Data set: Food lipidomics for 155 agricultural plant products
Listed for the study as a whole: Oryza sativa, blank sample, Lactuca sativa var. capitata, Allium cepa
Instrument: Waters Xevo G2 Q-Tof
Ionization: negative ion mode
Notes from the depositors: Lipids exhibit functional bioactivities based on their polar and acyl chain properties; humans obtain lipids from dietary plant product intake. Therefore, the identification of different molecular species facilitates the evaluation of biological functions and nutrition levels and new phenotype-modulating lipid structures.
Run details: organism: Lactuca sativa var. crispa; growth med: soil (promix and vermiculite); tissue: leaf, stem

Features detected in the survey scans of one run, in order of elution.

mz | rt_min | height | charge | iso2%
696.481 | 2.41 | 2.9e2 | - | -
123.054 | 2.41 | 2.0e2 | - | -
671.465 | 2.42 | 6.4e2 | - | -
257.817 | 2.42 | 3.9e2 | - | -
160.842 | 2.42 | 2.4e2 | - | -
607.409 | 2.42 | 5.2e2 | - | -
637.388 | 2.42 | 3.0e2 | - | -
106.037 | 2.43 | 3.8e2 | - | -
853.476 | 2.43 | 2.5e2 | - | -
853.489 | 2.44 | 2.5e2 | - | -
672.462 | 2.44 | 2.4e2 | - | -
724.474 | 2.44 | 2.4e2 | - | -
869.476 | 2.44 | 1.8e2 | - | -
144.882 | 2.44 | 2.1e2 | - | -
320.720 | 2.44 | 2.3e2 | - | -
758.475 | 2.45 | 2.5e2 | - | -
259.818 | 2.45 | 2.3e2 | - | -
197.808 | 2.45 | 4.3e2 | - | -
693.446 | 2.46 | 5.1e2 | - | -
100.931 | 2.47 | 6.0e2 | - | -
695.464 | 2.47 | 5.8e2 | 1 | -
255.827 | 2.47 | 2.3e2 | - | -
717.436 | 2.47 | 4.0e2 | - | -
195.813 | 2.47 | 5.1e2 | - | -
788.518 | 2.48 | 2.2e2 | - | -
454.136 | 2.48 | 4.0e2 | - | -
124.052 | 2.48 | 1.7e2 | - | -
199.807 | 2.49 | 2.5e2 | - | -
187.942 | 2.49 | 1.8e2 | - | -
658.418 | 2.49 | 2.2e2 | - | -
663.422 | 2.49 | 2.7e2 | - | -
605.387 | 2.50 | 3.2e2 | - | -
748.469 | 2.50 | 3.2e2 | - | -
127.049 | 2.50 | 3.2e2 | - | -
669.460 | 2.50 | 2.3e2 | - | -
148.051 | 2.50 | 1.9e2 | - | -
180.835 | 2.51 | 6.5e2 | - | -
635.403 | 2.51 | 4.8e2 | - | -
142.881 | 2.51 | 2.2e2 | - | -
697.471 | 2.52 | 2.7e2 | - | -
124.050 | 2.52 | 2.0e2 | - | -
567.353 | 2.52 | 4.7e2 | - | -
851.514 | 2.53 | 5.3e2 | - | -
144.883 | 2.53 | 2.4e2 | - | -
762.250 | 2.53 | 2.2e2 | - | -
724.466 | 2.53 | 1.9e2 | - | -
695.464 | 2.53 | 6.4e2 | 1 | -
195.811 | 2.53 | 3.3e2 | - | -
255.824 | 2.53 | 3.3e2 | - | -
722.464 | 2.53 | 3.1e2 | - | -
257.819 | 2.53 | 3.0e2 | - | -
761.261 | 2.53 | 2.4e2 | - | -
740.469 | 2.53 | 1.8e2 | - | -
199.808 | 2.54 | 4.0e2 | - | -
841.491 | 2.54 | 2.6e2 | - | -
223.837 | 2.54 | 2.0e2 | - | -
671.463 | 2.54 | 5.0e2 | - | -
852.539 | 2.54 | 2.5e2 | - | -
106.043 | 2.54 | 1.8e2 | - | -
127.053 | 2.54 | 2.5e2 | - | -
142.885 | 2.54 | 1.8e2 | - | -
665.426 | 2.55 | 4.0e2 | - | -
756.465 | 2.55 | 2.5e2 | - | -
637.388 | 2.55 | 3.8e2 | - | -
221.841 | 2.55 | 3.4e2 | - | -
772.471 | 2.55 | 2.0e2 | - | -
691.423 | 2.55 | 1.8e2 | - | -
664.424 | 2.56 | 5.2e2 | - | -
177.902 | 2.56 | 4.6e2 | - | -
693.454 | 2.56 | 4.0e2 | - | -
672.469 | 2.56 | 3.6e2 | - | -
106.040 | 2.56 | 3.0e2 | - | -
692.451 | 2.56 | 2.1e2 | - | -
755.450 | 2.57 | 4.2e2 | - | -
694.456 | 2.57 | 3.0e2 | - | -
160.840 | 2.57 | 2.7e2 | - | -
653.419 | 2.57 | 4.8e2 | - | -
760.262 | 2.57 | 2.5e2 | - | -
223.024 | 2.57 | 5.5e2 | - | -
750.468 | 2.57 | 5.4e2 | - | -
693.443 | 2.57 | 3.5e2 | - | -
636.417 | 2.57 | 3.3e2 | - | -
127.050 | 2.57 | 1.9e2 | - | -
853.469 | 2.58 | 6.4e2 | - | -
796.484 | 2.58 | 4.2e2 | - | -
868.497 | 2.58 | 2.2e2 | - | -
240.060 | 2.58 | 1.7e2 | - | -
873.536 | 2.58 | 5.8e2 | - | -
221.846 | 2.58 | 4.8e2 | - | -
197.804 | 2.58 | 3.9e2 | - | -
797.482 | 2.58 | 3.5e2 | - | -
762.247 | 2.58 | 2.4e2 | - | -
672.482 | 2.58 | 2.3e2 | - | -
257.817 | 2.58 | 2.1e2 | - | -
142.883 | 2.59 | 1.7e2 | - | -
722.465 | 2.59 | 1.7e2 | - | -
889.516 | 2.59 | 2.4e2 | - | -
320.717 | 2.59 | 2.4e2 | - | -
144.881 | 2.59 | 2.3e2 | - | -
732.381 | 2.59 | 1.6e2 | - | -
653.408 | 2.59 | 3.3e2 | - | -
695.465 | 2.60 | 6.6e2 | - | -
109.040 | 2.60 | 5.4e2 | - | -
663.427 | 2.60 | 2.8e2 | - | -
313.083 | 2.60 | 2.1e2 | - | -
158.975 | 2.61 | 5.2e2 | - | -
841.498 | 2.61 | 3.1e2 | - | -
137.010 | 2.61 | 1.6e2 | - | -
221.840 | 2.62 | 5.0e2 | - | -
428.311 | 2.62 | 2.2e2 | - | -
313.272 | 2.63 | 4.0e2 | - | -
696.461 | 2.63 | 3.3e2 | - | -
697.466 | 2.63 | 2.7e2 | - | -
855.489 | 2.63 | 1.8e2 | - | -
199.800 | 2.64 | 4.3e2 | - | -
851.515 | 2.64 | 4.2e2 | - | -
882.441 | 2.64 | 3.0e2 | - | -
854.495 | 2.64 | 2.2e2 | - | -
257.820 | 2.64 | 2.2e2 | - | -
660.427 | 2.64 | 2.0e2 | - | -
195.810 | 2.65 | 4.1e2 | - | -
694.468 | 2.65 | 3.5e2 | - | -
124.053 | 2.65 | 2.5e2 | - | -
873.529 | 2.65 | 4.3e2 | - | -
645.411 | 2.65 | 4.0e2 | - | -
160.839 | 2.65 | 2.2e2 | - | -
313.282 | 2.65 | 1.9e2 | - | -
158.974 | 2.66 | 6.0e2 | - | -
142.883 | 2.66 | 2.1e2 | - | -
695.472 | 2.67 | 5.2e2 | - | -
255.823 | 2.67 | 3.3e2 | - | -
379.158 | 2.67 | 5.7e2 | - | -
714.434 | 2.67 | 2.8e2 | - | -
874.517 | 2.67 | 1.9e2 | - | -
106.041 | 2.67 | 1.7e2 | - | -
999.578 | 2.67 | 2.0e2 | - | -
137.008 | 2.68 | 2.1e2 | - | -
380.168 | 2.68 | 2.0e2 | - | -
132.866 | 2.68 | 2.0e2 | - | -
159.984 | 2.68 | 1.6e2 | - | -
695.465 | 2.68 | 5.1e2 | - | -
1015.567 | 2.68 | 1.8e2 | - | -
1031.554 | 2.69 | 1.6e2 | - | -
949.564 | 2.69 | 2.0e2 | - | -
182.837 | 2.69 | 1.9e2 | - | -
645.423 | 2.70 | 7.2e2 | - | -
1005.543 | 2.70 | 3.7e2 | - | -
951.567 | 2.70 | 5.8e2 | - | -
1065.564 | 2.70 | 2.2e2 | - | -
1013.566 | 2.70 | 6.7e2 | - | -
715.425 | 2.70 | 1.6e2 | - | -
693.448 | 2.71 | 4.5e2 | - | -
995.556 | 2.71 | 3.5e2 | - | -
988.536 | 2.71 | 3.0e2 | - | -
646.417 | 2.71 | 2.8e2 | - | -
636.379 | 2.71 | 1.9e2 | - | -
1003.536 | 2.71 | 5.3e2 | 1 | -
1030.565 | 2.71 | 3.3e2 | - | -
142.885 | 2.71 | 1.7e2 | - | -
969.568 | 2.72 | 5.3e2 | - | -
1014.575 | 2.72 | 4.6e2 | - | -
732.450 | 2.72 | 3.0e2 | - | -
635.398 | 2.72 | 2.5e2 | - | -
1007.552 | 2.72 | 3.3e2 | - | -
159.974 | 2.72 | 1.9e2 | - | -
989.547 | 2.72 | 1.8e2 | - | -
322.721 | 2.72 | 1.8e2 | - | -
695.460 | 2.73 | 5.0e2 | - | -
952.566 | 2.73 | 3.3e2 | - | -
1065.517 | 2.73 | 3.3e2 | - | -
669.443 | 2.74 | 3.0e2 | - | -
900.492 | 2.74 | 1.8e2 | - | -
195.811 | 2.74 | 4.8e2 | - | -
257.815 | 2.74 | 3.6e2 | - | -
199.804 | 2.75 | 3.0e2 | - | -
694.447 | 2.75 | 2.4e2 | - | -
109.038 | 2.75 | 4.2e2 | - | -
849.529 | 2.75 | 3.5e2 | - | -
158.978 | 2.76 | 5.0e2 | - | -
465.304 | 2.76 | 4.8e2 | - | -
557.104 | 2.76 | 3.6e2 | - | -
696.471 | 2.76 | 4.1e2 | - | -
998.554 | 2.76 | 2.8e2 | - | -
320.715 | 2.76 | 2.2e2 | - | -
123.055 | 2.76 | 3.2e2 | - | -
849.505 | 2.76 | 3.1e2 | - | -
136.051 | 2.77 | 1.6e2 | - | -
886.542 | 2.77 | 1.7e2 | - | -
670.454 | 2.77 | 1.7e2 | - | -
951.581 | 2.78 | 2.7e2 | - | -
773.462 | 2.78 | 2.6e2 | - | -
753.468 | 2.78 | 1.6e2 | - | -
669.434 | 2.78 | 3.1e2 | - | -
757.457 | 2.78 | 2.8e2 | - | -
199.810 | 2.78 | 2.0e2 | - | -
858.438 | 2.79 | 3.8e2 | - | -
144.924 | 2.79 | 1.8e2 | - | -
322.717 | 2.79 | 2.7e2 | - | -
257.818 | 2.79 | 2.5e2 | - | -
199.806 | 2.79 | 2.4e2 | - | -
